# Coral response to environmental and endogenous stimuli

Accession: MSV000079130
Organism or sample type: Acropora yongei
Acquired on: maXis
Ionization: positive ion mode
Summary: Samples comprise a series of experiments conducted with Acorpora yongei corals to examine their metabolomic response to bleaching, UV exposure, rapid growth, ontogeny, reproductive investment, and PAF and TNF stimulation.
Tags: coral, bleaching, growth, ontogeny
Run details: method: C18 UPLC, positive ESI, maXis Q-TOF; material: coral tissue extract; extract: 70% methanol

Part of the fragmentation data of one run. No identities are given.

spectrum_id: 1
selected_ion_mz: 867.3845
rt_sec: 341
mz: [453.1674, 454.1669, 455.1646, 685.1899, 664.8126, 513.0338, 456.1683, 308.1388, 393.1540, 696.2369, 109.0653, 120.0800, 779.2691, 688.7946]
intensity: [100, 26, 13, 5, 4, 4, 4, 4, 3, 3, 3, 3, 3, 3]

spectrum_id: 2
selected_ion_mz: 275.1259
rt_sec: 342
mz: [131.0009, 156.0353, 147.0298, 158.9962, 170.9587, 194.9076, 149.0115, 119.0845, 98.9751, 138.0233, 273.0912, 233.0261, 134.9460, 177.0060]
intensity: [100, 91, 72, 41, 36, 32, 28, 26, 25, 24, 20, 20, 18, 18]

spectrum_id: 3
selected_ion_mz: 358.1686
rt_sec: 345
mz: [277.1385, 196.1098, 293.0525, 311.0616, 358.1663, 317.1802, 147.0293, 278.1382, 277.0481, 219.0484, 275.1202, 180.0913, 191.0208, 156.0330]
intensity: [100, 86, 64, 52, 45, 41, 34, 33, 33, 32, 32, 31, 31, 31]

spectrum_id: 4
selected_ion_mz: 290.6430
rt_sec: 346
mz: [184.0725, 240.0985, 104.1072, 210.9721, 229.0736, 241.0997, 105.0746, 124.9978, 135.0360, 193.8814, 165.0256, 168.9320, 189.0895, 248.9365]
intensity: [100, 53, 38, 31, 28, 25, 24, 24, 24, 24, 22, 22, 22, 22]

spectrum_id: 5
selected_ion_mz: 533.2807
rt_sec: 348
mz: [276.1237, 304.9126, 185.0851, 137.1329, 163.1492, 275.1306, 376.4073, 357.8604, 496.2468, 450.9385, 162.1339, 119.0877, 222.9758, 405.0142]
intensity: [100, 52, 51, 47, 46, 46, 46, 45, 44, 44, 43, 42, 42, 41]

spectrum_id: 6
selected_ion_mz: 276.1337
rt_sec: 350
mz: [184.0742, 131.0011, 192.9550, 136.9302, 104.1080, 112.9878, 155.0862, 125.0129, 117.0249, 240.0995, 212.9447, 132.0887, 158.0346, 193.0510]
intensity: [100, 41, 39, 35, 35, 30, 23, 22, 22, 19, 19, 18, 18, 18]

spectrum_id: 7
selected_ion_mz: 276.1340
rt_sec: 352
mz: [131.0019, 149.0121, 156.0367, 112.9901, 147.0302, 119.0839, 133.1021, 98.9757, 203.0214, 105.0697, 195.1027, 191.0231, 161.0748, 158.9977]
intensity: [100, 56, 54, 39, 38, 35, 23, 23, 22, 21, 19, 18, 17, 16]

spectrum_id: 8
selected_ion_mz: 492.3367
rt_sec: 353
mz: [405.2594, 406.2659, 184.0737, 389.2643, 407.2689, 390.2696, 492.3358, 433.2535, 391.2747, 104.1094, 151.0751, 434.2752, 201.0050, 279.0295]
intensity: [100, 21, 20, 14, 9, 7, 5, 5, 4, 4, 4, 4, 4, 4]

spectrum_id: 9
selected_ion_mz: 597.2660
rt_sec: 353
mz: [315.1629, 293.0530, 275.0435, 551.2528, 158.9967, 311.0576, 390.2075, 217.0371, 316.1617, 552.2495, 317.1662, 177.0083, 112.9895, 333.1686]
intensity: [100, 76, 67, 38, 34, 24, 21, 20, 20, 20, 19, 18, 16, 15]

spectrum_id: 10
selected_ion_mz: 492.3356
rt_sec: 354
mz: [405.2592, 135.1147, 389.2650, 406.2623, 137.1307, 217.1942, 371.9037, 135.1485, 121.0988, 328.3858, 433.2597, 394.3674, 119.0879, 236.2074]
intensity: [100, 29, 28, 24, 21, 20, 20, 18, 17, 17, 17, 16, 15, 15]

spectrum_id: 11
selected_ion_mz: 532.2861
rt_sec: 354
mz: [477.2446, 345.1264, 532.2888, 341.0456, 389.2220, 426.8377, 175.1386, 442.8359, 451.2730, 352.2656, 453.0547, 456.8243, 464.8092, 147.1254]
intensity: [100, 97, 97, 93, 93, 88, 86, 86, 82, 79, 78, 78, 75, 72]

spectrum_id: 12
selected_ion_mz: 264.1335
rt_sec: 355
mz: [131.0011, 156.0381, 112.9922, 147.0273, 98.9749, 203.0181, 191.0217, 194.9084, 152.9869, 149.0126, 105.0739, 97.9967, 198.9076, 167.0235]
intensity: [100, 41, 37, 27, 26, 25, 23, 23, 22, 20, 19, 19, 18, 17]

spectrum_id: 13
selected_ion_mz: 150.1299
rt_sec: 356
mz: [135.1043, 134.0963, 120.0803, 150.1272, 136.1071, 104.0511, 106.0648, 109.0906, 91.0542, 107.0732, 119.0708, 135.1322, 108.0819, 121.0841]
intensity: [100, 68, 32, 20, 15, 6, 6, 5, 4, 4, 4, 4, 4, 3]

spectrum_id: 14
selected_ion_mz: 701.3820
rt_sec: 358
mz: [701.3724, 610.7689, 417.1399, 598.7485, 578.7614, 136.0708, 175.0367, 604.2300, 623.2714, 522.8226, 567.2799, 500.7975, 224.0977, 551.1561]
intensity: [100, 13, 12, 12, 9, 9, 8, 8, 8, 8, 8, 8, 8, 8]

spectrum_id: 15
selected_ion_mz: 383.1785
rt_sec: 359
mz: [302.1442, 383.1733, 293.0539, 221.1213, 159.0001, 131.0046, 367.1931, 228.0594, 368.2008, 219.0503, 217.0329, 311.0669, 281.1115, 196.0410]
intensity: [100, 63, 40, 37, 31, 27, 25, 23, 22, 22, 18, 16, 15, 14]

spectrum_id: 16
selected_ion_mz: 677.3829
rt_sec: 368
mz: [301.1254, 413.2619, 587.7384, 613.2241, 347.1725, 557.7812, 339.8547, 474.1871, 478.2653, 544.9997, 315.0595, 389.8538, 179.1786, 548.7696]
intensity: [100, 97, 91, 91, 85, 82, 77, 77, 77, 77, 75, 75, 71, 71]

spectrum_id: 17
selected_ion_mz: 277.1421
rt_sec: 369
mz: [131.0008, 147.0276, 149.0120, 156.0369, 112.9916, 191.0213, 107.0859, 196.1089, 138.0276, 109.0278, 132.0059, 98.9761, 233.0317, 93.0688]
intensity: [100, 29, 26, 21, 16, 15, 12, 11, 10, 10, 10, 9, 9, 8]

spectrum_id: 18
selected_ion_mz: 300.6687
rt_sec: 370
mz: [104.1073, 132.1009, 234.1347, 112.9918, 175.0943, 216.1236, 186.9949, 117.0714, 124.9952, 158.9952, 231.0179, 234.0605, 216.0566, 201.0549]
intensity: [100, 61, 59, 45, 35, 35, 32, 30, 29, 28, 27, 27, 26, 24]

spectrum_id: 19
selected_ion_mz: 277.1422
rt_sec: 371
mz: [131.0031, 156.0343, 165.8961, 158.9956, 112.9924, 98.9763, 147.0294, 191.0217, 205.1215, 230.9282, 149.0099, 164.0760, 168.0977, 124.0114]
intensity: [100, 64, 41, 39, 38, 34, 33, 32, 31, 30, 27, 24, 24, 23]

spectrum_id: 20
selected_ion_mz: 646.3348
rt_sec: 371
mz: [367.1940, 104.1064, 368.2014, 387.2884, 541.2651, 525.2900, 155.0095, 499.6938, 428.4222, 221.1136, 262.0293, 341.9209, 444.1520, 290.0894]
intensity: [100, 65, 50, 35, 21, 20, 20, 18, 16, 15, 15, 15, 14, 14]

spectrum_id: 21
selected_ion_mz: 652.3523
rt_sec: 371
mz: [525.2842, 526.2827, 584.3776, 608.3007, 527.2891, 225.0403, 585.3669, 481.2592, 104.1075, 425.2567, 442.8108, 572.5494, 374.9959, 502.3043]
intensity: [100, 36, 22, 15, 15, 14, 14, 14, 13, 11, 11, 11, 10, 9]

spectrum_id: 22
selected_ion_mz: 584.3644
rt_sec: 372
mz: [525.2823, 526.2850, 104.1080, 481.2546, 527.2900, 425.2829, 483.1499, 263.2421, 545.3621, 513.3043, 197.0426, 525.3647, 562.3663, 552.3674]
intensity: [100, 42, 15, 12, 8, 7, 7, 7, 7, 6, 6, 6, 5, 5]

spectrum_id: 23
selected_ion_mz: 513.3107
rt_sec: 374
mz: [337.1900, 203.0579, 313.2684, 312.2020, 510.3923, 105.1115, 396.8732, 335.9704, 346.9219, 432.8621, 104.1123, 365.8642, 181.0248, 236.1492]
intensity: [100, 84, 79, 75, 73, 71, 71, 69, 65, 65, 64, 64, 59, 58]

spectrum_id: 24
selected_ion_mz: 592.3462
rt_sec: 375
mz: [533.2612, 104.1063, 459.0896, 410.2944, 534.2632, 390.8572, 552.3198, 464.1824, 146.9812, 165.0946, 462.3661, 449.7771, 225.1446, 387.2888]
intensity: [100, 31, 23, 22, 22, 20, 18, 18, 17, 17, 17, 17, 16, 16]

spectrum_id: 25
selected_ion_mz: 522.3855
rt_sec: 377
mz: [236.1488, 237.1527, 184.0732, 504.3668, 433.2944, 417.2947, 185.0742, 505.3733, 434.2953, 162.1132, 144.1031, 238.1470, 460.3824, 145.1043]
intensity: [100, 33, 22, 16, 12, 9, 8, 8, 7, 7, 7, 5, 5, 4]

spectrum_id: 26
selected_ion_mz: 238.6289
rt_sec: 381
mz: [136.9321, 154.9428, 118.9211, 192.9540, 174.9473, 194.9790, 172.9538, 102.9279, 162.9429, 210.9679, 180.9568, 151.9177, 237.1165, 167.0439]
intensity: [100, 51, 42, 16, 16, 15, 14, 13, 11, 10, 9, 9, 9, 8]

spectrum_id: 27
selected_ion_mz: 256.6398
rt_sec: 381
mz: [136.9310, 154.9420, 118.9194, 176.9638, 210.9713, 174.9464, 162.9423, 172.9533, 232.9244, 164.0555, 198.9354, 175.9534, 188.9610, 176.8953]
intensity: [100, 52, 35, 20, 19, 19, 18, 14, 11, 10, 10, 10, 10, 10]

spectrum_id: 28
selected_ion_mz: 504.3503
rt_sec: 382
mz: [445.2670, 446.2715, 104.1067, 146.9830, 504.3447, 447.2751, 402.0321, 273.1432, 285.1196, 421.3536, 457.9478, 335.0953, 377.0682, 194.9860]
intensity: [100, 29, 23, 14, 14, 9, 7, 7, 7, 7, 6, 6, 6, 6]

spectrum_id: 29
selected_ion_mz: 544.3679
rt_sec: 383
mz: [457.2906, 458.2942, 441.2969, 485.2799, 442.2996, 486.2796, 104.1111, 184.0728, 424.4763, 387.1479, 409.2793, 136.0847, 442.4127, 442.4839]
intensity: [100, 49, 22, 12, 8, 8, 7, 7, 6, 6, 5, 5, 5, 5]

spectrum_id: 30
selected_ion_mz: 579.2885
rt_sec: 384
mz: [353.2653, 354.2674, 341.0483, 149.0191, 230.9941, 249.0016, 481.3032, 212.9845, 395.2717, 133.0245, 115.0362, 355.2726, 310.0878, 492.4053]
intensity: [100, 22, 12, 12, 10, 10, 8, 7, 7, 6, 5, 5, 4, 4]

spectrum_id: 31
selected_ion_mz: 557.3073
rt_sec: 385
mz: [313.2740, 239.2348, 257.2481, 314.2708, 123.1157, 137.1311, 109.1014, 111.1159, 165.1609, 240.2390, 97.0985, 258.2505, 151.1431, 278.1386]
intensity: [100, 67, 29, 29, 25, 17, 17, 16, 14, 14, 12, 11, 11, 10]

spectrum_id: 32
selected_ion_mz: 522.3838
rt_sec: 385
mz: [236.1474, 433.2914, 184.0721, 522.3786, 237.1568, 434.2970, 415.1862, 144.1013, 443.2537, 254.9032, 106.0674, 413.0761, 99.0433, 109.1007]
intensity: [100, 58, 45, 44, 26, 24, 21, 21, 19, 19, 18, 17, 16, 15]

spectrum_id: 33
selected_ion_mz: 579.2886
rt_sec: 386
mz: [353.2655, 341.0471, 354.2686, 579.2804, 173.0225, 355.2653, 149.0251, 481.3168, 321.8428, 404.2087, 169.0455, 438.0311, 175.0388, 115.0394]
intensity: [100, 14, 11, 11, 9, 9, 9, 8, 8, 8, 8, 8, 7, 7]

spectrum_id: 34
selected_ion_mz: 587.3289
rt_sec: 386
mz: [106.0702, 471.2143, 203.1820, 308.0163, 342.0927, 344.8960, 433.3038, 472.0960, 376.8662, 572.3569, 369.1327, 391.7894, 165.1582, 371.1160]
intensity: [100, 79, 71, 71, 68, 67, 67, 67, 65, 65, 62, 59, 58, 58]

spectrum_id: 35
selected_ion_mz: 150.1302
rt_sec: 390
mz: [135.1044, 134.0962, 120.0806, 150.1279, 136.1068, 106.0635, 121.0826, 107.0727, 115.0595, 122.0935, 89.9680, 148.1133, 93.0690, 94.0744]
intensity: [100, 53, 22, 13, 13, 8, 6, 5, 5, 4, 3, 3, 3, 3]

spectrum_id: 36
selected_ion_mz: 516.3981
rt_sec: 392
mz: [104.1064, 375.8480, 513.4225, 132.1017, 334.8986, 374.8493, 457.0155, 141.0512, 449.7140, 453.8724, 161.0209, 438.0032, 477.1965, 335.0844]
intensity: [100, 74, 68, 64, 63, 59, 59, 57, 56, 56, 55, 53, 51, 49]

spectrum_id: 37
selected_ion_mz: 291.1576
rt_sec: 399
mz: [156.0363, 131.0012, 175.0260, 149.0119, 158.9937, 208.8986, 173.0130, 147.0309, 209.1605, 142.9998, 191.0222, 84.9618, 167.0231, 242.8973]
intensity: [100, 76, 29, 27, 27, 21, 19, 19, 19, 18, 18, 18, 18, 18]

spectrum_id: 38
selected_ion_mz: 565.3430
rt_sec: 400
mz: [565.3346, 104.1037, 427.1824, 482.8033, 271.1532, 391.2151, 463.4449, 360.0132, 184.0687, 450.1483, 467.7823, 478.8145, 501.1132, 401.8480]
intensity: [100, 10, 10, 10, 9, 9, 9, 9, 8, 8, 8, 8, 7, 7]

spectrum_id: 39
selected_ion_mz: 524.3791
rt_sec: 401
mz: [184.0717, 236.1507, 185.0762, 506.3845, 98.9880, 104.1058, 417.8310, 361.1094, 342.3012, 344.8672, 430.8474, 422.8335, 370.9558, 218.1139]
intensity: [100, 19, 11, 9, 9, 8, 8, 8, 7, 7, 7, 7, 6, 6]

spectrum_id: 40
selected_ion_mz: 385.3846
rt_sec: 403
mz: [324.3250, 325.3268, 324.8636, 326.3409, 303.8569, 332.8871, 316.1914, 245.9403, 137.1458, 110.1071, 273.9066, 116.9860, 192.0704, 334.8909]
intensity: [100, 48, 16, 13, 11, 10, 10, 10, 9, 9, 8, 8, 8, 8]

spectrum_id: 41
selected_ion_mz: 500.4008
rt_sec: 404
mz: [500.3940, 236.1496, 482.3848, 409.8636, 343.3207, 158.9698, 238.1530, 209.0802, 371.1694, 114.8968, 237.1534, 265.2511, 405.8563, 360.2367]
intensity: [100, 86, 18, 15, 14, 12, 12, 12, 12, 11, 11, 11, 10, 10]

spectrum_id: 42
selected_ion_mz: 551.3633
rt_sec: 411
mz: [228.1586, 141.0439, 104.1057, 267.8369, 530.7471, 271.3170, 309.2019, 532.7573, 270.3151, 486.2202, 304.3739, 334.8762, 461.2616, 396.8922]
intensity: [100, 91, 90, 87, 86, 76, 76, 71, 70, 70, 66, 64, 64, 61]

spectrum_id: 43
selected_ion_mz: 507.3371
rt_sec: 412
mz: [313.2924, 308.9045, 316.3329, 376.8744, 246.1525, 456.9424, 135.1134, 350.9512, 188.9169, 243.1175, 270.3050, 371.1625, 377.0290, 413.0925]
intensity: [100, 97, 95, 94, 87, 83, 81, 81, 79, 76, 76, 76, 76, 75]

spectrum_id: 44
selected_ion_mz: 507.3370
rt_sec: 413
mz: [155.0666, 280.9247, 397.9923, 467.8093, 367.3201, 394.3084, 408.4468, 371.8809, 235.1290, 409.8075, 261.1796, 412.0547, 435.1344, 437.1919]
intensity: [100, 95, 91, 91, 89, 89, 82, 80, 78, 78, 72, 71, 71, 71]

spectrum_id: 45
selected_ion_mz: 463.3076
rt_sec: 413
mz: [463.3027, 234.1047, 329.1944, 397.1233, 142.0269, 461.2507, 274.8863, 324.8970, 343.1919, 228.1532, 232.9702, 349.1722, 273.9698, 433.1937]
intensity: [100, 12, 12, 11, 10, 10, 9, 9, 9, 9, 9, 8, 8, 8]

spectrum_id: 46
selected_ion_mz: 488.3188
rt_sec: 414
mz: [445.2664, 176.9924, 446.2736, 427.2500, 145.9953, 365.3071, 120.9672, 447.2736, 251.9444, 200.9644, 387.1439, 158.9832, 327.9240, 462.2335]
intensity: [100, 67, 36, 19, 18, 18, 12, 11, 9, 9, 9, 9, 8, 8]

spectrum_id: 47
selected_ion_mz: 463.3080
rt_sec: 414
mz: [294.3152, 312.3260, 463.3037, 392.2901, 155.0079, 448.3326, 295.3178, 443.2245, 142.0255, 312.2087, 198.0566, 111.1140, 317.8855, 193.9673]
intensity: [100, 33, 23, 11, 9, 8, 6, 5, 5, 4, 4, 4, 4, 3]

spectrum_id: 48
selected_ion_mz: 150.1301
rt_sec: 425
mz: [135.1040, 134.0960, 120.0811, 136.1069, 150.1283, 106.0640, 118.0649, 121.0840, 103.0638]
intensity: [100, 47, 12, 11, 11, 5, 4, 3, 2]

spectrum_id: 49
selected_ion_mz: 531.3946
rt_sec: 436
mz: [358.1681, 436.1875, 332.2185, 391.1748, 411.1926, 195.1076, 406.1995, 205.0043, 434.8252, 484.3033, 510.8940, 199.9860, 314.8719, 323.2330]
intensity: [100, 96, 94, 89, 89, 80, 80, 77, 77, 72, 72, 66, 65, 65]

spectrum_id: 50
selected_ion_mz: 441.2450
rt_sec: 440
mz: [315.1564, 284.8683, 320.2007, 332.8992, 354.8859, 439.1213, 337.1976, 175.0371, 214.9137, 261.1252, 349.1987, 374.8656, 416.1822, 394.8544]
intensity: [100, 95, 95, 94, 92, 92, 85, 83, 82, 82, 80, 76, 73, 68]

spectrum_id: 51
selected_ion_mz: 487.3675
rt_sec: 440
mz: [367.1933, 487.3604, 368.2004, 404.2914, 341.0572, 376.9725, 252.9443, 295.9242, 326.0751, 147.0830, 284.8884, 369.2001, 97.0161, 296.8973]
intensity: [100, 72, 35, 9, 8, 8, 8, 7, 7, 7, 7, 7, 7, 7]

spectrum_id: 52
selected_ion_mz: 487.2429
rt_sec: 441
mz: [367.1942, 368.1991, 369.1985, 319.1932, 386.2147, 430.5140, 135.0770, 277.1118, 362.9015, 202.1630, 373.9759, 91.0553, 159.1177, 209.0499]
intensity: [100, 29, 14, 9, 6, 5, 5, 4, 4, 4, 4, 4, 4, 4]

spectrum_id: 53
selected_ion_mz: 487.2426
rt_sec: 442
mz: [367.1956, 368.1933, 205.1138, 390.0390, 137.0199, 396.8539, 371.1906, 385.1990, 313.0928, 353.0920, 212.9458, 369.2012, 453.3095, 386.2150]
intensity: [100, 39, 12, 10, 10, 9, 9, 9, 9, 9, 9, 9, 9, 9]

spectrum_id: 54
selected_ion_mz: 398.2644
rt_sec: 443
mz: [383.0752, 209.1146, 258.0788, 127.1136, 242.8639, 306.0196, 260.9322, 123.0406, 308.9326, 328.0653, 395.2340, 281.8997, 287.1333, 320.8704]
intensity: [100, 99, 94, 90, 88, 85, 82, 79, 79, 79, 79, 78, 78, 78]

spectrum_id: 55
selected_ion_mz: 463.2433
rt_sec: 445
mz: [343.1953, 361.2044, 344.1946, 362.2089, 189.1007, 345.2040, 344.4022, 341.2368, 243.1087, 319.1895, 270.1060, 341.1669, 112.9924, 389.1559]
intensity: [100, 26, 25, 11, 7, 6, 6, 5, 5, 5, 5, 5, 5, 5]

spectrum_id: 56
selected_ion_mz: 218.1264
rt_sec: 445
mz: [131.0013, 149.0112, 112.9913, 135.1114, 95.0907, 181.0677, 123.1133, 161.9821, 100.9898, 116.9281, 119.0076, 147.1127, 150.0052, 160.9882]
intensity: [100, 72, 61, 23, 19, 19, 16, 16, 16, 16, 16, 16, 16, 14]

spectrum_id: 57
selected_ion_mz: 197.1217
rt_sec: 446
mz: [131.0023, 98.9762, 95.0869, 156.9641, 149.0130, 112.9909, 174.9703, 119.0857, 100.9912, 147.1165, 140.9621, 138.9437, 157.9647, 150.0202]
intensity: [100, 42, 41, 40, 28, 27, 23, 18, 17, 16, 15, 15, 14, 13]

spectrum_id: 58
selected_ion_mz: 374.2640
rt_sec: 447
mz: [337.2044, 197.1194, 357.2417, 112.0291, 358.2408, 319.1978, 337.2708, 149.1318, 199.1096, 338.2023, 263.2359, 153.1370, 178.1284, 134.1047]
intensity: [100, 92, 88, 74, 50, 46, 36, 35, 34, 33, 31, 28, 27, 26]

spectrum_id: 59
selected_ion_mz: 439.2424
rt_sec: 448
mz: [337.2032, 319.1920, 320.2001, 284.8880, 318.8447, 404.2942, 359.1874, 423.1820, 220.9332, 338.2076, 378.0159, 266.2755, 271.3144, 374.8804]
intensity: [100, 59, 35, 22, 19, 18, 18, 17, 17, 17, 16, 15, 15, 15]

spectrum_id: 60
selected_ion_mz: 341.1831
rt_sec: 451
mz: [341.1783, 165.0203, 183.0316, 205.0570, 285.1161, 211.0594, 119.0159, 119.0870, 173.0596, 166.0300, 263.1011, 245.0812, 105.0735, 133.1016]
intensity: [100, 27, 17, 16, 14, 14, 13, 13, 13, 12, 12, 11, 11, 11]

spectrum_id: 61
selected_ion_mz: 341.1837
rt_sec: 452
mz: [341.1790, 223.0612, 91.0546, 119.0199, 205.0527, 165.0192, 211.0604, 105.0021, 153.0265, 184.0409, 183.0324, 233.0840, 193.0555, 137.0258]
intensity: [100, 30, 29, 25, 24, 22, 22, 21, 21, 20, 19, 18, 17, 17]

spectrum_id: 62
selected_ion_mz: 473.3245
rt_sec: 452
mz: [341.1772, 359.1946, 342.1855, 370.8717, 347.2057, 421.2800, 301.2125, 303.2320, 105.0683, 360.1949, 96.0870, 149.1325, 265.1048, 339.8959]
intensity: [100, 31, 20, 16, 12, 11, 10, 10, 9, 9, 9, 9, 9, 9]

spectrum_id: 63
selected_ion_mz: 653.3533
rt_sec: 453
mz: [575.3148, 593.3243, 635.3333, 348.1974, 347.1917, 576.3182, 594.3215, 409.2190, 367.1671, 557.3083, 636.3400, 550.3337, 577.3221, 313.1837]
intensity: [100, 91, 84, 66, 62, 61, 48, 33, 28, 27, 27, 27, 26, 25]

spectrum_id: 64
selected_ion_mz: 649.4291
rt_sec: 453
mz: [347.1945, 348.1964, 575.3146, 635.3286, 593.3264, 349.2091, 561.2861, 609.3568, 557.3015, 636.5531, 223.1424, 341.1730, 499.3022, 392.2122]
intensity: [100, 30, 15, 14, 14, 10, 9, 8, 8, 7, 7, 6, 6, 6]

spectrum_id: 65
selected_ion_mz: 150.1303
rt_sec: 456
mz: [135.1038, 134.0967, 120.0809, 136.1063, 106.0676, 132.0841, 107.0760, 121.0840, 118.0627, 104.0481, 91.0531, 115.0552]
intensity: [100, 70, 28, 20, 4, 3, 3, 3, 3, 3, 2, 2]

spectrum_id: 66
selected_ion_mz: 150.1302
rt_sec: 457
mz: [135.1044, 134.0966, 150.1280, 136.1070, 120.0812, 106.0658, 148.1119, 118.0625, 119.0729, 121.0861]
intensity: [100, 40, 14, 14, 13, 5, 5, 3, 3, 3]

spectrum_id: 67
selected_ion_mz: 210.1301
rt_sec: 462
mz: [131.0025, 149.0117, 112.9921, 105.0694, 98.9783, 202.9391, 137.0292, 154.9998, 93.0660, 133.0996, 131.0854, 151.1463, 140.9570, 107.0888]
intensity: [100, 59, 44, 27, 20, 20, 19, 17, 17, 17, 16, 16, 15, 15]

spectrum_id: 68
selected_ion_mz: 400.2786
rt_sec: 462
mz: [210.1262, 131.0011, 345.2085, 163.1495, 363.2189, 346.2094, 121.1001, 211.1259, 363.2877, 109.1053, 219.1263, 363.8081, 334.8738, 364.2202]
intensity: [100, 43, 36, 26, 20, 18, 15, 14, 14, 11, 9, 9, 9, 8]

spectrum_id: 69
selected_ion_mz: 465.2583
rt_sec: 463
mz: [345.2096, 363.2213, 347.2208, 346.2130, 131.0046, 277.9040, 123.0846, 194.9339, 222.1805, 364.2200, 424.8667, 388.8735, 227.1533, 151.0850]
intensity: [100, 79, 36, 31, 20, 20, 20, 20, 20, 19, 19, 18, 17, 17]

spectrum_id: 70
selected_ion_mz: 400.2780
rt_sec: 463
mz: [163.1470, 131.0005, 132.0020, 345.2036, 258.8882, 369.3369, 167.0544, 220.9304, 306.8869, 210.1261, 135.0051, 149.0104, 302.8732, 183.0577]
intensity: [100, 81, 81, 81, 77, 77, 76, 76, 76, 73, 68, 68, 67, 63]

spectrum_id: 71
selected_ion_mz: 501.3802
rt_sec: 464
mz: [501.3766, 102.9517, 245.1098, 358.8558, 279.9215, 267.9029, 240.9199, 301.8730, 428.0684, 433.1950, 162.0481, 415.1786, 367.0646, 158.9619]
intensity: [100, 21, 20, 19, 17, 17, 17, 17, 15, 15, 15, 14, 14, 13]

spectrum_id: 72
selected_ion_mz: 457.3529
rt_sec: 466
mz: [457.3496, 331.2153, 313.2046, 295.1910, 332.2086, 178.0246, 378.1972, 188.9225, 230.9178, 433.2466, 157.0827, 296.1943, 315.1949, 321.2154]
intensity: [100, 41, 31, 17, 13, 12, 11, 11, 11, 10, 10, 10, 10, 9]

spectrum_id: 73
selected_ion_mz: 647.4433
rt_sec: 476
mz: [343.1904, 361.2013, 344.1922, 519.8576, 377.2057, 379.2693, 221.1304, 289.1502, 345.2394, 372.8928, 521.2244, 496.2850, 214.1689, 247.2334]
intensity: [100, 27, 16, 13, 11, 11, 10, 10, 10, 10, 10, 10, 9, 9]

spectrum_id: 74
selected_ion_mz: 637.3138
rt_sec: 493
mz: [581.2367, 582.2418, 525.1891, 393.0858, 526.1961, 226.9508, 583.2473, 147.1137, 134.9977, 337.0198, 496.2861, 372.1753, 107.9644, 561.2463]
intensity: [100, 48, 27, 18, 17, 11, 10, 9, 9, 8, 7, 7, 7, 7]

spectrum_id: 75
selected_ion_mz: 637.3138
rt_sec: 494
mz: [581.2393, 525.1777, 393.0788, 526.1715, 582.2346, 337.2625, 320.1706, 97.0627, 347.1248, 389.7831, 526.2994, 324.2289, 365.8860, 350.1982]
intensity: [100, 50, 27, 27, 26, 22, 20, 16, 16, 16, 15, 15, 15, 14]

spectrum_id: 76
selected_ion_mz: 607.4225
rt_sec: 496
mz: [607.4155, 515.3499, 446.8727, 344.8480, 175.1499, 333.2447, 535.2034, 123.1150, 197.1313, 337.9238, 473.3770, 521.1979, 467.2911, 542.8042]
intensity: [100, 18, 16, 15, 14, 14, 14, 13, 13, 13, 13, 13, 13, 12]

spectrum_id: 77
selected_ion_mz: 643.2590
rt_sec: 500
mz: [643.2520, 427.7290, 415.8513, 304.9048, 140.9586, 140.1352, 641.5160, 641.1895, 641.3356, 589.2930, 435.8679, 577.1188, 340.2069, 408.9200]
intensity: [100, 11, 10, 10, 10, 9, 9, 9, 9, 8, 8, 7, 7, 7]

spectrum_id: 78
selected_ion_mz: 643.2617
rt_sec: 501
mz: [137.9737, 304.8528, 369.2052, 208.9442, 397.7644, 437.1779, 125.0971, 269.0431, 469.3195, 243.9464, 302.2072, 439.1564, 591.4157, 639.5273]
intensity: [100, 90, 83, 80, 79, 77, 76, 69, 69, 67, 66, 66, 63, 61]

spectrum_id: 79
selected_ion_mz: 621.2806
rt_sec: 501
mz: [561.2458, 263.1636, 272.1237, 301.2063, 394.8444, 302.8823, 396.8520, 349.0741, 347.8926, 409.1976, 331.2183, 226.9604, 251.1672, 471.2876]
intensity: [100, 56, 47, 46, 44, 44, 43, 39, 37, 37, 36, 34, 34, 33]

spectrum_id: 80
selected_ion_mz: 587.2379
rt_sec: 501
mz: [543.2292, 511.2018, 544.2516, 512.2141, 371.1543, 406.2118, 496.2102, 301.2013, 102.0526, 184.0797, 484.2466, 375.2297, 488.1171, 272.8892]
intensity: [100, 90, 79, 63, 60, 59, 56, 55, 54, 53, 53, 52, 52, 49]

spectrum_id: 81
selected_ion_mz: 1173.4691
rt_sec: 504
mz: [587.2290, 588.2375, 588.4313, 589.2311, 1085.6130, 590.2576, 651.2402, 1051.6654, 562.0410, 1058.6992, 1069.7952, 474.9437, 652.8767, 571.9170]
intensity: [100, 59, 16, 14, 11, 11, 10, 10, 10, 10, 10, 9, 9, 9]

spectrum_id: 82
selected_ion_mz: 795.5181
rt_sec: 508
mz: [184.0727, 780.5516, 119.0857, 633.4532, 197.1337, 121.0979, 331.2294, 360.2629, 359.2557, 145.1029, 157.0991, 158.0121, 267.2091, 255.1357]
intensity: [100, 30, 29, 28, 27, 25, 25, 25, 24, 22, 19, 19, 17, 17]

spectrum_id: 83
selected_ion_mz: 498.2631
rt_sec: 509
mz: [313.1466, 341.1795, 347.1399, 226.9561, 228.0577, 266.1177, 361.1627, 219.0480, 331.1547, 357.2588, 178.0995, 361.6588, 163.0605, 340.1274]
intensity: [100, 98, 71, 57, 50, 48, 41, 38, 38, 38, 34, 27, 26, 23]

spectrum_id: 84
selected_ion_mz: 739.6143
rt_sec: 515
mz: [381.2991, 382.3015, 398.9064, 383.2997, 332.9136, 158.9671, 540.7823, 379.3138, 384.2252, 601.7485, 330.9089, 402.9153, 400.8944, 226.9456]
intensity: [100, 43, 28, 27, 16, 16, 16, 15, 14, 13, 13, 13, 12, 12]

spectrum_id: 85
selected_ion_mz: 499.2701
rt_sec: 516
mz: [341.1787, 226.9523, 315.1638, 342.1885, 361.1583, 158.9669, 203.1857, 333.2352, 362.1734, 119.0858, 359.1831, 316.1745, 320.2395, 362.6700]
intensity: [100, 69, 54, 38, 33, 23, 17, 17, 16, 16, 14, 14, 14, 14]

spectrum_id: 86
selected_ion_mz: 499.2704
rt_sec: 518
mz: [348.1478, 341.1788, 315.1605, 361.1637, 226.9503, 333.2398, 499.2685, 357.6659, 316.1619, 219.0514, 342.1874, 175.1464, 291.0419, 370.1674]
intensity: [100, 92, 81, 70, 68, 61, 40, 31, 24, 24, 24, 23, 23, 23]

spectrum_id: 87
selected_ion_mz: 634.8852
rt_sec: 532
mz: [226.9513, 599.3973, 427.8584, 191.1425, 158.9614, 135.1277, 519.3161, 228.9536, 286.9544, 400.9041, 184.8825, 262.9097, 275.0712, 279.1595]
intensity: [100, 23, 21, 19, 18, 17, 17, 17, 17, 16, 15, 14, 12, 12]

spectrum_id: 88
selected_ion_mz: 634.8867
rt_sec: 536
mz: [226.9478, 158.9635, 421.2047, 242.1465, 362.9386, 189.1599, 334.8862, 367.3142, 277.1763, 280.9431, 296.9948, 311.2939, 368.2799, 467.3033]
intensity: [100, 70, 17, 16, 16, 13, 13, 13, 12, 11, 10, 10, 10, 10]

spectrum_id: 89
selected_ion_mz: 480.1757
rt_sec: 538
mz: [439.1412, 301.1891, 218.8830, 441.1346, 302.1982, 303.1906, 239.0689, 201.0655, 230.8840, 321.1968, 440.1515, 228.8894, 343.0651, 460.2064]
intensity: [100, 49, 48, 47, 29, 21, 18, 17, 17, 16, 16, 15, 15, 15]

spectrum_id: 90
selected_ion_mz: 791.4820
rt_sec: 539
mz: [788.5519, 789.5627, 226.9521, 517.2759, 515.2723, 730.4816, 586.8854, 132.9660, 184.0703, 219.1142, 607.4721, 299.1948, 517.8598, 588.7914]
intensity: [100, 78, 63, 47, 32, 29, 27, 26, 26, 25, 25, 24, 24, 24]

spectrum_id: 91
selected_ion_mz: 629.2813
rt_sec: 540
mz: [226.9500, 283.1841, 435.2258, 135.0028, 318.2267, 589.4161, 107.0815, 123.0382, 598.8272, 621.7874, 288.9196, 278.8968, 483.8852, 627.4229]
intensity: [100, 85, 65, 60, 54, 46, 45, 45, 45, 44, 42, 41, 41, 41]
